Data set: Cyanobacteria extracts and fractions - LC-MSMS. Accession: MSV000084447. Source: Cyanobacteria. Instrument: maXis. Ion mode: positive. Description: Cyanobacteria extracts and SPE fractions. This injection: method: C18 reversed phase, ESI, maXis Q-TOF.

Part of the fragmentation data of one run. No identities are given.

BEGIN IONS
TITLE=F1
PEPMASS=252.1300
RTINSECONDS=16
252.1301 180
132.0780 199
105.0826 40
104.0801 999
84.9304 48
END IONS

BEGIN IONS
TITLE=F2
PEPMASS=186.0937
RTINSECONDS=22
184.0754 52
172.0770 93
163.9833 40
130.0413 77
118.9179 44
117.0485 89
116.0450 733
115.9771 49
105.0440 70
103.0250 47
84.9303 138
71.0351 44
70.0339 999
END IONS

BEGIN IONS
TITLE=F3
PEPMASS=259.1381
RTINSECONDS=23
259.1373 999
257.1515 476
251.9830 40
244.1571 52
239.0693 39
223.0490 48
218.0673 39
216.0497 38
208.0171 45
204.1245 64
189.0887 55
186.9311 41
186.0803 42
165.0047 49
154.9113 46
151.0085 40
148.9890 42
136.8989 60
136.0735 40
134.0758 58
121.0354 48
120.0560 42
106.0340 38
105.0427 471
93.0413 51
89.0307 54
85.0555 38
END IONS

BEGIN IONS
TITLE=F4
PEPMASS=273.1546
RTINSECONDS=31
273.1553 999
232.9202 54
210.9389 85
192.9226 50
192.8904 92
186.9393 94
186.9064 57
184.9415 61
174.8802 76
165.0662 81
105.0420 148
99.9590 59
98.9479 71
84.9306 88
END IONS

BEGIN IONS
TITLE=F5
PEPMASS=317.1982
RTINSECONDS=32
315.1678 477
299.1901 310
285.8836 307
213.1465 330
213.1121 324
201.1080 298
195.0972 305
187.0924 320
185.1138 435
183.0973 425
181.0838 290
177.0733 437
175.0933 354
173.1140 624
171.0956 812
169.0781 283
161.1120 275
161.0737 904
159.0947 775
157.0797 375
155.0644 383
149.0736 324
147.0965 280
147.0592 419
145.0785 670
143.0631 445
135.0571 305
133.0767 758
131.0618 661
123.0540 274
121.0756 524
119.0604 760
107.0596 807
105.0436 999
95.0586 345
93.0407 800
END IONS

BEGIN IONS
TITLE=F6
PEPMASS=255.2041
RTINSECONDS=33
255.2019 215
238.1764 153
198.1349 71
197.1540 57
196.1513 999
196.0733 47
195.1669 244
188.0387 48
170.0777 48
154.1024 54
131.1061 49
125.0716 269
114.0767 256
105.0426 128
97.0732 99
84.9297 58
83.0550 70
72.0486 94
END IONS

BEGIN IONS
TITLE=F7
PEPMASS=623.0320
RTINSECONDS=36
623.0317 999
558.0153 260
541.0071 99
540.0044 821
478.9859 38
477.9856 307
475.9894 181
457.9791 50
455.9836 169
415.9668 111
413.9707 114
395.9613 36
393.9636 177
353.9459 38
351.9514 69
331.9446 94
289.9316 53
END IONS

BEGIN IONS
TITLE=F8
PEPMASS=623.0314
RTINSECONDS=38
623.0322 999
558.0156 233
541.0057 86
540.0042 780
477.9852 290
475.9889 159
457.9791 41
455.9823 145
415.9658 106
413.9707 110
393.9635 155
353.9471 38
351.9518 59
331.9448 84
289.9318 42
269.9240 38
END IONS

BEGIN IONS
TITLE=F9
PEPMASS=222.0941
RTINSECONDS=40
222.0944 999
208.9978 74
208.0127 50
207.0149 78
196.9187 45
195.0701 61
181.8846 51
164.9262 55
158.9487 65
140.9403 75
138.0442 44
135.0183 59
133.9456 77
128.0425 79
105.0415 121
END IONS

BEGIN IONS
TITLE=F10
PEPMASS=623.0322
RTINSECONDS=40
623.0316 999
558.0154 249
541.0057 89
540.0036 767
478.9864 35
477.9855 282
475.9892 158
457.9776 44
455.9825 140
415.9659 93
413.9710 84
393.9643 137
351.9507 64
331.9440 71
289.9307 41
END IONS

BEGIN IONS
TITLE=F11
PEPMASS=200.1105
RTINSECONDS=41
176.9600 119
158.9487 45
140.0829 49
131.0635 104
130.0622 969
70.0336 999
END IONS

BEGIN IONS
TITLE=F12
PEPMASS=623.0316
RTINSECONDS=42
623.0316 999
558.0151 234
541.0078 90
540.0043 767
477.9855 279
475.9899 154
457.9799 51
455.9823 128
415.9652 94
413.9705 96
393.9633 146
351.9514 58
331.9449 75
289.9305 42
END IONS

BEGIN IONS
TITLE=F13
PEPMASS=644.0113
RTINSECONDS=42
644.0097 999
622.0200 98
603.0282 94
602.0253 444
551.2286 55
530.1451 62
522.8035 59
390.1652 60
341.2014 86
337.2126 57
329.1866 57
END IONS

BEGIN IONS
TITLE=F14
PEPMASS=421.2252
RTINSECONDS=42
391.2078 46
362.1885 40
331.2030 58
329.1751 44
313.1898 71
236.1349 55
225.0896 41
223.0960 130
222.0948 999
180.9092 49
END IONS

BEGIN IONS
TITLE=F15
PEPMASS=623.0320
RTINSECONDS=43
623.0313 999
558.0149 254
541.0070 99
540.0038 814
477.9861 313
475.9893 192
457.9804 43
455.9827 162
415.9669 109
413.9724 114
393.9640 187
373.9569 37
353.9472 43
351.9505 63
331.9449 104
290.9161 41
289.9315 61
269.9250 40
END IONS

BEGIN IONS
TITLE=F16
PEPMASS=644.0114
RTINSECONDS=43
644.0090 999
637.9677 80
622.0278 162
603.0170 133
602.0210 562
540.0013 56
510.2263 61
428.2072 51
327.2183 74
325.2043 108
END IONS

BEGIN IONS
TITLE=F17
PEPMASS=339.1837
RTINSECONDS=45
339.1798 245
337.2267 999
336.2245 207
313.1863 72
296.0735 61
295.1859 85
294.8846 190
293.8895 90
292.8839 537
279.8578 82
278.0608 126
277.8631 441
220.9452 66
214.0056 61
213.9637 326
212.9691 113
211.9667 222
181.9561 64
173.1001 57
157.0758 101
109.0383 87
106.0458 270
105.0434 718
84.9292 65
END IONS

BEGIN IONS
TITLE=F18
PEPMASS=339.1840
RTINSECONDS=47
339.1833 230
337.2261 999
336.2200 279
313.2068 54
296.0692 77
294.8865 390
293.8854 59
292.8882 554
291.8940 49
280.8661 45
279.8650 179
278.8613 52
278.0613 43
277.8649 458
226.8872 43
215.1452 109
214.9669 46
214.1419 52
213.9644 475
212.9712 55
211.9663 339
198.9415 117
172.0901 48
168.9423 47
158.9051 44
158.0729 43
157.0819 42
119.0597 43
119.0221 42
118.0149 63
109.0404 45
106.0463 238
105.0429 774
104.9034 57
79.0217 66
END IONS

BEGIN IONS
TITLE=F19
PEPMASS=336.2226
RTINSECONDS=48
336.2227 999
292.8876 52
290.8903 67
277.8631 44
275.8644 26
232.1572 21
214.1415 43
213.9645 35
211.9646 43
186.1095 35
172.0912 39
106.0466 46
105.0430 479
END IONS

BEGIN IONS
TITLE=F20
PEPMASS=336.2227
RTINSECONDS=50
336.2232 999
330.9117 34
312.8935 29
292.8892 91
290.8890 31
277.8651 54
262.9081 27
258.8672 28
244.1511 29
234.9179 43
226.8903 25
217.1081 32
214.1405 28
198.9573 34
186.1111 29
175.0914 28
172.0891 27
163.0962 34
163.0527 36
158.0783 36
157.0797 54
148.9937 33
123.0923 28
120.0313 34
106.0483 27
105.0433 537
103.0250 32
91.0245 28
END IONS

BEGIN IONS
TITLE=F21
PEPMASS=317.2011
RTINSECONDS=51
299.1924 139
211.1331 143
211.0961 127
201.1120 192
189.1095 126
185.1133 135
183.0987 130
177.0702 484
175.0928 200
173.1101 262
172.1036 127
169.0827 166
163.0513 999
161.1124 150
161.0761 314
159.0941 196
157.0804 286
155.0651 177
149.0733 172
147.0953 333
145.0797 376
144.0695 152
143.0636 161
140.1213 172
135.0944 154
135.0568 135
133.0775 388
121.0758 275
121.0391 139
119.0613 200
109.0391 128
107.0584 424
105.0432 263
95.0566 178
93.0407 239
91.0268 310
END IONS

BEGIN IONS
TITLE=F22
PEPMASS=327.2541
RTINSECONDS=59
327.2527 56
269.1808 116
268.1778 999
250.1639 262
180.0832 157
155.0644 51
149.1094 154
140.0466 79
119.0640 45
114.0290 169
107.0592 79
105.0436 60
102.0276 127
95.0566 49
93.0418 53
91.0263 53
84.9987 44
67.0219 40
END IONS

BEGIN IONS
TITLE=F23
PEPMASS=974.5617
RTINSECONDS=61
974.5626 73
958.5611 183
957.5547 621
956.5529 999
955.3466 73
821.4636 45
644.0176 46
500.0960 63
498.1003 59
388.2059 46
387.2038 206
386.2018 895
243.0993 102
209.1106 285
181.1142 107
150.0699 200
END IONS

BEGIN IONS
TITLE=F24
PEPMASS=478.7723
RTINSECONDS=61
470.2672 103
464.7900 80
455.7592 55
436.2487 62
417.2030 57
408.2325 128
406.2343 72
406.1891 56
399.2121 62
386.2040 64
337.2110 77
335.6739 55
309.1863 77
308.1536 55
296.1564 67
295.1548 128
274.1289 74
261.1504 140
243.1189 78
238.1076 60
229.9844 94
227.9879 63
215.1049 71
211.1155 57
209.1100 66
202.1046 91
186.1331 140
181.1144 174
173.0695 81
153.1208 61
151.0736 175
150.0694 999
142.0619 229
136.0905 57
129.0773 135
114.0639 96
END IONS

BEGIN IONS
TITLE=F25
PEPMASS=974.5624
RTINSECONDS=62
974.5598 101
958.5626 162
957.5532 538
956.5484 856
955.3514 43
821.4604 41
644.0078 51
500.1015 64
498.0958 67
387.2034 221
386.2001 999
357.1961 52
355.1788 79
295.1541 41
243.0989 81
210.1139 40
209.1119 360
181.1138 95
150.0703 214
END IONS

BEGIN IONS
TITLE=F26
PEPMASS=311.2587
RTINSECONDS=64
253.1850 159
252.1815 999
234.1691 171
164.0862 182
149.1108 53
124.0520 122
107.0589 130
98.0330 81
95.0566 40
93.0417 113
86.0315 163
81.0406 59
79.0244 62
END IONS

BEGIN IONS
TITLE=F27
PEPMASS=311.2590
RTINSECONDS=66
253.1838 140
252.1820 999
234.1708 175
164.0867 215
149.1107 52
124.0503 93
107.0594 195
98.0315 94
95.0572 61
93.0416 161
86.0306 121
81.0409 112
79.0235 86
END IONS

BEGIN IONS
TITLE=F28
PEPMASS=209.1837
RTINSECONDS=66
209.1837 683
158.9486 52
139.1000 999
105.0446 69
84.9303 136
69.0152 86
END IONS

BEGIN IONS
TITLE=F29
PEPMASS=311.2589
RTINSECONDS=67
309.2426 250
278.9336 44
260.9189 44
253.1841 160
252.1828 999
248.8854 40
235.1718 68
234.1687 179
174.8771 101
165.0938 51
164.0873 241
149.0780 45
146.0757 52
126.0674 74
124.0529 42
108.0643 46
107.0598 228
98.0300 86
95.0573 89
93.0426 73
86.0314 101
81.0394 61
79.0227 141
END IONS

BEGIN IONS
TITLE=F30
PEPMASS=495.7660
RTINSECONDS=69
488.2829 48
486.7610 64
483.2670 41
481.7687 84
472.7601 57
446.2389 52
425.7264 43
425.2304 47
417.2184 45
416.2249 47
407.2289 54
352.6831 51
344.1830 81
332.1893 46
295.1624 111
269.1480 66
261.1464 107
243.0999 259
242.1358 40
225.1072 62
220.1196 42
216.1038 56
215.1013 213
180.0932 61
170.0798 46
151.0702 45
150.0697 999
142.0625 265
129.0798 86
114.0644 163
84.0511 91
72.0499 48
END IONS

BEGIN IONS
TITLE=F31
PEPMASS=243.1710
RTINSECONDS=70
243.1705 337
173.0882 402
106.0466 61
105.0439 999
79.0258 50
END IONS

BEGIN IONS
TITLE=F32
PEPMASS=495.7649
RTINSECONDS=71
425.2185 58
420.1903 45
393.2205 42
308.1492 46
295.1570 92
262.1510 54
261.1467 110
243.0979 162
230.1311 40
220.1171 76
216.1068 41
215.1026 239
187.1051 79
158.0745 46
151.0733 100
150.0696 999
142.0636 305
129.0775 87
120.0545 45
114.0655 245
END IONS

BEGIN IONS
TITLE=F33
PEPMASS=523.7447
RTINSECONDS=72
523.7448 979
522.2322 147
515.2354 225
514.7414 356
506.2400 58
502.2341 57
501.7281 180
492.7270 172
465.7137 69
465.2077 76
464.5102 55
456.1926 116
451.2140 73
448.1887 74
444.1928 74
443.6881 172
443.1917 191
434.1858 127
429.6982 55
422.1816 66
420.1867 74
402.6817 76
376.6544 136
368.1550 55
357.1271 56
339.0833 55
337.1066 66
325.2021 68
309.1202 197
308.1183 409
280.1212 77
242.1319 66
224.1083 174
212.0711 71
151.0744 74
150.0692 999
END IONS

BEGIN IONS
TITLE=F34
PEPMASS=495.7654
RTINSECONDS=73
486.7680 44
454.2373 80
427.2415 46
426.2482 50
425.2278 81
423.2303 47
420.1898 63
417.2044 47
411.2260 129
390.2310 53
384.2231 44
380.2239 42
326.1781 49
308.1475 83
297.1201 69
295.1546 161
261.1450 160
243.0969 165
230.1340 51
224.1113 71
215.1031 158
212.1228 45
187.1064 55
174.1057 48
170.0766 48
151.0729 103
150.0696 999
142.0644 196
129.0761 136
120.0561 67
115.0714 73
84.0510 101
72.0497 44
END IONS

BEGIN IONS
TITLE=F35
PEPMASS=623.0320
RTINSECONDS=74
623.0316 999
558.0150 276
541.0067 88
540.0042 861
477.9855 337
475.9901 184
457.9777 48
455.9835 167
415.9669 114
413.9710 128
395.9599 35
393.9639 200
373.9552 37
353.9482 45
351.9521 75
331.9442 115
329.9496 36
291.9270 41
289.9304 59
269.9228 38
END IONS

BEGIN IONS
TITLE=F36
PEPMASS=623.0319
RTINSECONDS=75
623.0319 999
559.0203 38
558.0147 302
541.0069 98
540.0042 907
477.9858 340
475.9899 192
457.9794 54
455.9834 174
415.9667 122
413.9711 128
393.9641 204
373.9582 42
353.9476 42
351.9524 74
331.9444 100
289.9319 63
269.9243 41
END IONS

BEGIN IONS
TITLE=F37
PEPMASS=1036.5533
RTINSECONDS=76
1036.5533 999
1021.5589 16
1020.5432 20
1019.5433 111
1018.5437 148
994.5365 6
992.5284 12
861.4333 10
759.4028 7
622.0331 17
500.2785 6
483.2605 7
482.2652 9
429.0847 12
420.1859 46
360.0207 7
359.0236 7
357.1978 7
356.0607 9
355.0580 21
347.1672 6
342.1696 6
299.0545 11
281.0454 6
243.1014 15
239.0805 17
221.0661 6
150.0703 14
END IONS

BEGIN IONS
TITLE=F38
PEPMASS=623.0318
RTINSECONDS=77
623.0320 999
559.0170 40
558.0156 272
541.0063 78
540.0037 832
478.9825 37
477.9849 303
475.9896 177
457.9786 54
455.9828 159
415.9658 114
413.9700 117
395.9602 35
393.9633 177
373.9571 34
353.9478 40
351.9521 71
333.9400 40
331.9437 84
289.9323 46
269.9241 40
END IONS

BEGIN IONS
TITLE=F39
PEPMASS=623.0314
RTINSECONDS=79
623.0320 999
558.0153 247
541.0072 90
540.0037 813
477.9850 309
475.9885 176
457.9796 52
455.9836 140
415.9669 111
413.9706 114
393.9637 168
353.9466 40
351.9507 71
331.9443 88
289.9300 65
269.9239 39
END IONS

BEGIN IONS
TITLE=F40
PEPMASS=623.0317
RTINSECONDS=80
623.0315 999
559.0199 38
558.0156 288
541.0061 95
540.0040 872
478.9804 40
477.9853 347
475.9906 204
457.9793 50
455.9834 171
415.9648 128
413.9707 127
395.9607 36
393.9634 217
373.9570 43
353.9459 43
351.9515 66
331.9445 100
329.9486 36
290.9167 38
289.9321 48
287.9351 36
END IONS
